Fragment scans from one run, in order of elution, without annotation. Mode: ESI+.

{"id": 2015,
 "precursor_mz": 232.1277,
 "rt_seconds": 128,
 "MZ": [83.0628, 84.0480, 104.0714, 44.0516, 56.0525, 214.1219, 155.0812, 154.0993, 101.0728, 110.0630],
 "i": [100, 97, 37, 28, 13, 11, 11, 5, 4, 4]}

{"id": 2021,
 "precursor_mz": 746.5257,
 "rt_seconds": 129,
 "MZ": [184.0757, 664.5215, 351.2117, 277.1801],
 "i": [100, 8, 5, 5]}

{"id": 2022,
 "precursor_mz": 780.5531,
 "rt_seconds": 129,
 "MZ": [780.5416, 184.0738],
 "i": [100, 89]}

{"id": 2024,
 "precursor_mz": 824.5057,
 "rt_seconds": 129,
 "MZ": [802.5187, 184.0757, 824.4943, 806.5484, 743.4564, 619.4661, 86.0985, 185.0818],
 "i": [100, 51, 35, 20, 10, 5, 3, 3]}

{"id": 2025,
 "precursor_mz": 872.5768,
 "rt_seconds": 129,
 "MZ": [824.5710, 184.0776, 806.5524, 822.5748, 700.4847, 726.4998, 185.0742, 262.0542, 340.1032, 388.0873, 641.4295, 678.5229, 738.4608, 754.5131, 823.5988, 827.3698, 854.5580, 869.8747, 752.5034, 762.8620, 765.4413, 774.5072, 788.6106, 790.5059, 797.4948, 800.5613, 804.1039, 809.2166],
 "i": [100, 94, 77, 30, 20, 20, 10, 10, 10, 10, 10, 10, 10, 10, 10, 10, 10, 10, 9, 9, 9, 9, 9, 9, 9, 9, 9, 9]}

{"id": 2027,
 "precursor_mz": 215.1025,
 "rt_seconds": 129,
 "MZ": [170.1550, 71.0889, 100.0807, 43.0584, 114.0930, 111.0485, 88.1156, 82.0681, 198.1518, 83.0526, 55.0574, 57.0766, 110.0615, 156.1400],
 "i": [100, 36, 25, 13, 13, 11, 8, 8, 5, 5, 3, 3, 3, 3]}

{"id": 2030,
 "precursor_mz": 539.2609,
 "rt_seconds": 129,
 "MZ": [539.2629, 166.0756, 147.0694, 281.0538, 282.0489, 284.0513, 509.2464, 511.2557, 537.6064, 149.0683, 224.0616, 283.0598, 342.0185, 417.0330, 418.0523, 466.2488],
 "i": [100, 1, 1, 1, 1, 1, 1, 1, 1, 1, 1, 1, 1, 1, 1, 1]}

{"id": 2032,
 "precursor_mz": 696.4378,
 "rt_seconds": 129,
 "MZ": [184.0757, 664.4780, 679.3943, 89.0613, 696.4293, 133.0848, 177.1152, 265.1663, 87.0477, 221.1432, 309.1818, 313.2747, 353.2160, 635.3651, 45.0373, 131.0774, 175.1012, 219.1249, 307.1737, 397.2542, 468.3145, 547.3303, 550.2601, 555.4476, 608.3661, 661.2508, 661.3556, 678.2813],
 "i": [100, 74, 69, 49, 46, 44, 41, 20, 13, 13, 13, 13, 13, 13, 7, 7, 7, 7, 7, 7, 7, 7, 7, 7, 7, 7, 7, 7]}

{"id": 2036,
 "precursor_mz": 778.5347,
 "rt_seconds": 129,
 "MZ": [778.5288, 184.0757, 387.2849, 746.5709],
 "i": [100, 94, 5, 4]}

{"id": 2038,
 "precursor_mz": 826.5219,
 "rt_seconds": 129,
 "MZ": [794.5728, 826.5131, 184.0757, 808.5731, 653.5368, 776.4991, 794.3628],
 "i": [100, 96, 78, 12, 6, 3, 3]}

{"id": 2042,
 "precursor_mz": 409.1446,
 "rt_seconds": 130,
 "MZ": [166.0737, 160.1141, 244.0771, 136.0778, 169.0515, 114.0554, 174.0818, 142.0532, 322.1892, 121.0510, 126.0585, 133.0881, 150.0995, 158.0987, 170.0487, 171.0966, 172.1183, 180.0277, 204.0944, 212.0624, 230.1349, 266.0663, 307.1786],
 "i": [100, 64, 43, 36, 25, 11, 11, 8, 8, 5, 5, 5, 5, 5, 5, 5, 5, 5, 5, 5, 5, 5, 5]}

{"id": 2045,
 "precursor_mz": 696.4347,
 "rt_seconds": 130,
 "MZ": [184.0738, 89.0613, 664.4888, 679.3943, 133.0897, 175.0993, 177.1208, 221.1411, 45.0364, 131.0710, 353.2239, 397.2345, 608.3626, 635.3615, 660.2537, 87.0451, 212.0501, 265.1708, 309.2040, 313.2747, 314.2654, 333.2395, 366.1518, 441.2594, 448.2057, 453.3613, 468.2809, 523.4171],
 "i": [100, 50, 46, 42, 21, 12, 12, 12, 8, 8, 8, 8, 8, 8, 8, 4, 4, 4, 4, 4, 4, 4, 4, 4, 4, 4, 4, 4]}

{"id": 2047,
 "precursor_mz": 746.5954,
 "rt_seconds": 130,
 "MZ": [184.0757, 738.5256, 597.4730, 351.2248, 383.2496, 605.4650, 714.4523, 468.3053, 573.4420],
 "i": [100, 30, 22, 4, 4, 4, 4, 3, 3]}

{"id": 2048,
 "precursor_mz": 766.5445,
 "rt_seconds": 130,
 "MZ": [184.0757, 766.5341, 625.5069],
 "i": [100, 89, 26]}

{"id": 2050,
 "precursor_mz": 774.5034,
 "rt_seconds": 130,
 "MZ": [774.4993, 184.0776, 768.5430, 715.4142, 627.5223, 756.4905, 591.4293, 86.0998, 185.0780, 146.9790, 351.2143, 383.2414, 633.5139, 742.4987, 750.5116, 756.2857, 766.6508, 772.0883],
 "i": [100, 64, 62, 24, 15, 10, 7, 4, 3, 2, 2, 2, 2, 2, 2, 2, 2, 2]}

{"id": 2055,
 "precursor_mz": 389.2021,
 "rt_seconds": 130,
 "MZ": [161.0935, 144.0650, 160.1105, 136.0762, 72.0841, 322.1892, 84.0519, 150.0960, 101.0742, 112.0414, 116.0768, 129.0565, 130.0546, 145.0873, 158.0881, 260.1581, 307.1638, 371.1297, 60.0476, 108.0613, 111.0426, 114.0899, 121.0525, 137.0829, 141.0584, 148.0680, 159.0880, 165.0955],
 "i": [100, 82, 68, 55, 31, 18, 13, 13, 9, 9, 9, 9, 9, 9, 9, 9, 9, 9, 4, 4, 4, 4, 4, 4, 4, 4, 4, 4]}

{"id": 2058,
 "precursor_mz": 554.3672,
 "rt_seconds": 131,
 "MZ": [474.3734, 236.1470, 536.3560, 456.3734, 453.3524, 518.3402],
 "i": [100, 17, 13, 13, 8, 5]}

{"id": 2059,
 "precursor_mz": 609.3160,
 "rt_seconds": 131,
 "MZ": [313.2747, 355.0592, 554.3750, 567.2435, 198.1478, 453.3164, 464.1574, 518.1899, 518.3306, 536.2063, 536.3592, 549.2387, 553.2507, 591.2448, 592.2360, 421.1467, 434.1360, 436.2614, 438.9128, 442.1927, 465.1995, 468.3296, 471.6502, 479.2399, 486.1556, 490.1452, 491.2285, 495.2232],
 "i": [100, 11, 11, 11, 6, 6, 6, 6, 6, 6, 6, 6, 6, 6, 6, 5, 5, 5, 5, 5, 5, 5, 5, 5, 5, 5, 5, 5]}

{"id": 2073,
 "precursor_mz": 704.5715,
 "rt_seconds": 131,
 "MZ": [184.0737, 692.5072, 533.2490],
 "i": [100, 6, 3]}

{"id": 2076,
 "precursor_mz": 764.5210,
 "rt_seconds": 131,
 "MZ": [623.4979, 184.0718, 762.5782, 168.0808, 339.2898],
 "i": [100, 15, 12, 6, 4]}

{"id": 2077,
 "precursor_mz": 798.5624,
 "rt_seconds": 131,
 "MZ": [184.0737, 798.5582, 623.4979, 780.5294, 764.5275, 185.0798, 339.2924],
 "i": [100, 93, 53, 46, 19, 5, 5]}

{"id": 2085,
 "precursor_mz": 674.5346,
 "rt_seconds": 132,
 "MZ": [674.5312, 523.2337, 184.0737, 418.2791, 85.0300, 657.3572, 105.0758, 210.9771, 283.1519, 286.1772, 313.2895, 376.1956, 387.2543, 424.1915, 433.2315, 446.3184, 523.3398, 548.1982, 597.2049, 614.2097, 630.4332, 656.4099, 431.1924, 445.2978, 451.2900, 459.2747, 461.1709, 462.3395],
 "i": [100, 9, 7, 7, 4, 4, 2, 2, 2, 2, 2, 2, 2, 2, 2, 2, 2, 2, 2, 2, 2, 2, 2, 2, 2, 2, 2, 2]}

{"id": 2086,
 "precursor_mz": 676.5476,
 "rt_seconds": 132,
 "MZ": [184.0737, 674.5166, 360.1159, 361.2341, 474.2140, 121.1066, 361.1273, 473.2017, 565.2436, 587.2637],
 "i": [100, 39, 11, 8, 8, 5, 5, 5, 5, 5]}

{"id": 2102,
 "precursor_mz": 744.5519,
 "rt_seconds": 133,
 "MZ": [184.0735, 744.5441, 742.5247, 86.0997, 601.5013, 125.0003, 603.5089],
 "i": [100, 65, 24, 4, 4, 4, 4]}

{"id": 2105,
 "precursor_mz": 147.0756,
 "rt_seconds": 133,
 "MZ": [119.0677, 92.0579, 57.0744, 64.9332, 65.0420, 74.0636, 84.0454, 100.0707, 102.0399, 118.0578, 129.0436, 130.0480, 41.0410, 42.0454, 44.0171, 55.0605, 60.0464, 60.9470, 69.0737, 69.9995, 73.0488, 83.0512, 85.0597, 91.0588, 101.0797, 112.0472, 120.0449, 124.9815],
 "i": [100, 67, 33, 33, 33, 33, 33, 33, 33, 33, 33, 33, 29, 29, 29, 29, 29, 29, 29, 29, 29, 29, 29, 29, 29, 29, 29, 29]}

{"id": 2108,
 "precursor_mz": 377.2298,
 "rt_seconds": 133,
 "MZ": [377.2263, 137.0499, 359.2228, 120.0803, 166.0880, 67.0600, 109.0993, 110.0363, 128.0462, 156.1047, 157.0366, 173.0929, 175.0879, 233.1546, 279.0921, 289.1156, 342.1454, 75.0525, 84.0415, 204.0681, 206.0804, 210.1205, 215.1593, 216.1044, 217.0929, 219.0956, 227.1684, 228.1033],
 "i": [100, 47, 47, 31, 31, 16, 16, 16, 16, 16, 16, 16, 16, 16, 16, 16, 16, 13, 13, 13, 13, 13, 13, 13, 13, 13, 13, 13]}

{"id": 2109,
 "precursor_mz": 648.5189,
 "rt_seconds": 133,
 "MZ": [397.2481, 398.2318, 184.0716, 257.1768, 70.0653, 300.1894, 377.2318, 85.0338, 188.0432, 230.2498, 392.2560, 507.3860, 544.3027, 545.2899, 559.2853, 630.3304, 646.4888, 391.9499, 393.1025, 397.0268, 398.8994, 402.2153, 404.2470, 407.4375, 409.1440, 417.2506, 418.1869, 420.3017],
 "i": [100, 100, 60, 60, 40, 40, 40, 20, 20, 20, 20, 20, 20, 20, 20, 20, 20, 17, 17, 17, 17, 17, 17, 17, 17, 17, 17, 17]}

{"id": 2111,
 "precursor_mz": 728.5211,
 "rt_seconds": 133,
 "MZ": [184.0735, 728.5115],
 "i": [100, 75]}

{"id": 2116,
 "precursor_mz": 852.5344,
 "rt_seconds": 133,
 "MZ": [812.5408, 184.0716, 728.4963, 794.5361, 834.5954, 678.4928, 754.5584, 775.4373, 185.0816, 430.2588, 669.4454, 706.5332, 767.4478, 778.5043, 792.2364, 792.4579, 812.3125, 820.4431, 842.7467, 703.2426, 703.4922, 706.9105, 711.4835, 713.4828, 714.4290, 716.2856, 727.0975, 727.5219],
 "i": [100, 90, 16, 16, 16, 10, 10, 10, 5, 5, 5, 5, 5, 5, 5, 5, 5, 5, 5, 4, 4, 4, 4, 4, 4, 4, 4, 4]}

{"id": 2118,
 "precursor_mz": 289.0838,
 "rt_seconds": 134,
 "MZ": [157.0473, 96.0729, 128.0750, 44.0535, 100.0792, 58.0671, 59.0651, 67.0577, 74.0951, 114.0929, 124.0455, 255.1102],
 "i": [100, 8, 8, 6, 6, 4, 4, 4, 4, 4, 4, 4]}

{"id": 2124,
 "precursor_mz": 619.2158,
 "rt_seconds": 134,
 "MZ": [619.2141, 575.2166, 446.3363, 361.2689, 289.0800, 360.1293, 361.1167, 428.3347, 485.1800, 512.2888, 514.1893, 530.2938, 543.2054, 559.2061, 591.2139, 147.0778, 201.1200, 236.1556, 313.1030, 318.1410, 332.1629, 333.1266, 446.1731, 482.1699, 499.1900, 515.1840, 516.2052, 520.3288],
 "i": [100, 3, 3, 2, 1, 1, 1, 1, 1, 1, 1, 1, 1, 1, 1, 1, 1, 1, 1, 1, 1, 1, 1, 1, 1, 1, 1, 1]}

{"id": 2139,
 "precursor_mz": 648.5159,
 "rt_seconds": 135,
 "MZ": [648.5205, 397.2401, 398.2462, 392.2898, 497.2296, 85.0287, 184.0795, 257.1771, 319.1845, 349.1578, 105.0701, 143.0968, 171.1113, 209.1583, 348.1450, 361.2208, 420.2934, 462.1886, 479.2214, 507.2758, 559.2892, 590.2200, 613.1063, 616.2628, 630.1652, 630.3239, 645.5394, 646.4966],
 "i": [100, 14, 14, 9, 9, 6, 6, 6, 6, 6, 3, 3, 3, 3, 3, 3, 3, 3, 3, 3, 3, 3, 3, 3, 3, 3, 3, 3]}

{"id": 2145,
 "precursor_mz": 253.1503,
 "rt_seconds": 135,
 "MZ": [137.0666, 136.0632, 73.0309, 110.0748, 99.0459, 119.0372],
 "i": [100, 95, 5, 5, 4, 4]}

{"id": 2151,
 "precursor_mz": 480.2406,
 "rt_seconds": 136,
 "MZ": [480.2406, 436.2147, 322.1667, 126.0397, 136.0632, 159.1129, 186.9736, 202.0839, 204.0684, 215.1391, 223.0553, 266.1719, 277.1569, 281.0351, 407.0894, 462.2162, 478.7144, 267.0025, 269.7027, 282.1033, 283.0435, 285.0756, 291.1315, 292.1346, 301.1134, 306.1354, 316.2117, 319.1773],
 "i": [100, 16, 6, 3, 3, 3, 3, 3, 3, 3, 3, 3, 3, 3, 3, 3, 3, 2, 2, 2, 2, 2, 2, 2, 2, 2, 2, 2]}

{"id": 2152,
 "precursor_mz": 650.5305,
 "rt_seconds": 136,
 "MZ": [184.0739, 480.2344, 422.3215, 359.2528, 507.2572],
 "i": [100, 11, 6, 4, 4]}

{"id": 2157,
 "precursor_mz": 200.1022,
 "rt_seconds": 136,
 "MZ": [83.0642, 98.9802, 44.0544, 56.0578, 66.0375],
 "i": [100, 15, 6, 6, 6]}

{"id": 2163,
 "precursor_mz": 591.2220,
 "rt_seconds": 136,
 "MZ": [300.1899, 547.2156, 211.1488, 183.1542, 531.1974, 238.1163, 70.0690, 147.0780, 199.1501, 203.1400, 315.1356, 440.2390, 515.2068],
 "i": [100, 91, 69, 55, 55, 41, 27, 27, 27, 27, 27, 27, 27]}

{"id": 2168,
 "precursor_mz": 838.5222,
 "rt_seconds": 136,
 "MZ": [184.0720, 770.5199, 820.5331, 752.5192, 185.0781, 262.0498, 313.2699, 629.5027, 714.4866, 779.4000, 820.2513],
 "i": [100, 46, 20, 11, 5, 5, 5, 5, 5, 5, 5]}

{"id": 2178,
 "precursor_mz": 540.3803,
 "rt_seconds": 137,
 "MZ": [540.3793, 415.3586, 497.2233, 133.0913, 177.1151, 283.0550, 327.2053, 239.1515, 282.0535, 453.3522, 507.0984, 522.4016, 45.0392, 89.0665, 148.0696, 149.0613, 219.1207, 230.2585, 236.1469, 237.1543, 281.0561, 283.1756, 284.0441, 285.0515, 313.2621, 337.2119, 343.0196, 345.0005],
 "i": [100, 49, 21, 17, 12, 12, 12, 8, 8, 8, 8, 8, 4, 4, 4, 4, 4, 4, 4, 4, 4, 4, 4, 4, 4, 4, 4, 4]}

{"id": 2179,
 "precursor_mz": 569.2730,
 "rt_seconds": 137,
 "MZ": [551.2592, 540.3760, 408.2239, 415.3643, 509.2653, 215.0626, 230.2479, 401.2101, 404.2078, 407.2251, 432.1968, 450.2160, 540.2617, 541.2421, 262.1451, 283.0408, 299.1266, 305.1402, 309.0878, 313.2273, 361.1860, 371.1756, 386.1684, 388.1924, 392.1923, 400.2059, 402.2100, 418.2044],
 "i": [100, 16, 13, 10, 10, 6, 6, 6, 6, 6, 6, 6, 6, 6, 3, 3, 3, 3, 3, 3, 3, 3, 3, 3, 3, 3, 3, 3]}

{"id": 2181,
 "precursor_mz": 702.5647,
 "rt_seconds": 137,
 "MZ": [702.5576, 218.1130, 184.0699, 664.5031, 201.0841, 200.1069, 549.2286, 133.0880, 86.0984, 446.3155, 503.2956, 642.3940, 83.0602, 84.0506, 90.0573, 161.1381, 168.0844, 173.0930, 184.2053, 196.0644, 265.1684, 314.2777, 319.1970, 468.2595, 496.2649, 507.2599, 530.2775, 531.2391],
 "i": [100, 57, 36, 24, 14, 12, 7, 5, 3, 3, 3, 3, 2, 2, 2, 2, 2, 2, 2, 2, 2, 2, 2, 2, 2, 2, 2, 2]}

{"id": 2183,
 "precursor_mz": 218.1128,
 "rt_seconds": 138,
 "MZ": [84.0480, 83.0641, 90.0586, 56.0535, 200.1109, 101.0742],
 "i": [100, 65, 32, 5, 4, 4]}

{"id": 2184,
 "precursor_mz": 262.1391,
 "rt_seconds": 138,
 "MZ": [144.0684, 84.0467, 74.0624, 184.0642, 161.0935, 83.0641, 90.0573, 56.0535, 116.0707, 119.0831, 101.0742, 206.1330, 218.1939],
 "i": [100, 95, 88, 32, 17, 15, 11, 7, 6, 6, 4, 4, 4]}

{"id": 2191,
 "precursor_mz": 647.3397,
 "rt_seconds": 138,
 "MZ": [397.2428, 647.3472, 339.2899, 412.2513, 313.2721, 127.0766, 228.1332, 239.1754, 280.2015, 299.1752, 308.1990, 348.1502, 449.2475, 483.3153, 528.3022, 558.2827, 560.2932, 177.1357, 203.1358, 251.0906, 283.1354, 327.1850, 341.2547, 362.2310, 384.2405, 396.0170, 481.2384, 493.2517],
 "i": [100, 23, 19, 15, 12, 8, 8, 8, 8, 8, 8, 8, 8, 8, 8, 8, 8, 4, 4, 4, 4, 4, 4, 4, 4, 4, 4, 4]}

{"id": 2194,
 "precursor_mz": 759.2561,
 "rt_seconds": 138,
 "MZ": [184.0737, 197.0376, 185.0779, 742.4908, 586.2255, 741.2469, 430.0785, 504.0999, 169.0404, 221.0846, 273.0870, 281.0419, 415.0293, 429.0882, 561.1950, 563.2242, 603.2159, 618.5254, 724.4896, 741.4803],
 "i": [100, 17, 12, 12, 8, 8, 6, 6, 4, 4, 4, 4, 4, 4, 4, 4, 4, 4, 4, 4]}

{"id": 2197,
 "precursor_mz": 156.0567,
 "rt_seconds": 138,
 "MZ": [103.0546, 77.0414, 139.0345, 123.0833, 129.0309, 56.0535, 42.0354, 55.0428, 69.0107, 82.0554],
 "i": [100, 28, 21, 20, 18, 7, 4, 4, 4, 4]}

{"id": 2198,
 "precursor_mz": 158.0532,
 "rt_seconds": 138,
 "MZ": [103.0560, 77.0402, 130.0658, 141.0317, 102.0485, 44.0516, 53.0419, 70.0301, 81.0263, 98.9801, 104.0614, 123.0817, 125.0586, 142.0280, 143.0212, 41.0437, 43.0224, 45.0505, 46.0301, 57.0776, 58.0671, 72.0459, 78.0437, 97.0810, 98.0443, 105.0427, 113.0148, 114.0374],
 "i": [100, 59, 19, 16, 10, 6, 6, 6, 6, 6, 6, 6, 6, 6, 6, 3, 3, 3, 3, 3, 3, 3, 3, 3, 3, 3, 3, 3]}

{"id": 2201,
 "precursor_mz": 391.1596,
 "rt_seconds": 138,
 "MZ": [257.1005, 391.1551, 149.0254, 120.0866, 373.1493, 57.0734, 71.0889, 172.0870, 355.1280],
 "i": [100, 56, 31, 9, 9, 6, 6, 6, 6]}

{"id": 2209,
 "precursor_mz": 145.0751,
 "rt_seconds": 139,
 "MZ": [100.0792, 57.0744, 44.0180, 111.0485, 55.0585, 83.0526, 82.0681, 41.0428, 91.0576, 118.0717, 58.0703, 62.9345, 86.0659, 110.0630],
 "i": [100, 95, 52, 41, 30, 28, 16, 16, 11, 11, 5, 3, 3, 3]}

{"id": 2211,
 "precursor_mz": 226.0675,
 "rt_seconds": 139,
 "MZ": [120.0573, 70.0677, 79.0588, 45.0354, 57.0362, 81.0731, 83.0526, 96.0701, 97.0644, 98.0623, 100.0202, 107.0513, 112.0771, 149.0597, 168.0335, 183.0704, 208.0157, 42.9367, 54.0362, 55.0564, 58.0639, 59.0510, 60.0465, 67.0543, 68.9407, 72.0459, 121.0974, 124.0658],
 "i": [100, 67, 67, 33, 33, 33, 33, 33, 33, 33, 33, 33, 33, 33, 33, 33, 33, 29, 29, 29, 29, 29, 29, 29, 29, 29, 29, 29]}

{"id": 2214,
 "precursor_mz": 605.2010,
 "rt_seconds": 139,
 "MZ": [583.2455, 529.1747, 500.1795, 269.1259, 501.1857, 243.2063, 313.2747, 418.2477, 513.1607, 523.2339, 546.1933, 588.2382, 81.0744, 103.0389, 153.0492, 314.2579, 337.1088, 419.2570, 459.1725, 471.1743, 485.1956, 507.2473, 515.2032, 527.1531, 537.2643, 545.2216, 550.2469, 561.1918],
 "i": [100, 63, 51, 38, 38, 25, 25, 25, 25, 25, 25, 25, 13, 13, 13, 13, 13, 13, 13, 13, 13, 13, 13, 13, 13, 13, 13, 13]}

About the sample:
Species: Haliotis discus hannai
Instrument: ABI Sciex 5600 TripleTOF
Acclimation: 30 °C for 62 days
Material: hepatopancreas
Treatment: 31 °C acute heat for 3 hours
Method: positive ion mode, HILIC
Sample: chromatography: HILIC; Acquity UPLC BEH Amide (100 x 2.1mm, 1.7µm); heat exposure: group H exposure to 31°C for 3hours
Title: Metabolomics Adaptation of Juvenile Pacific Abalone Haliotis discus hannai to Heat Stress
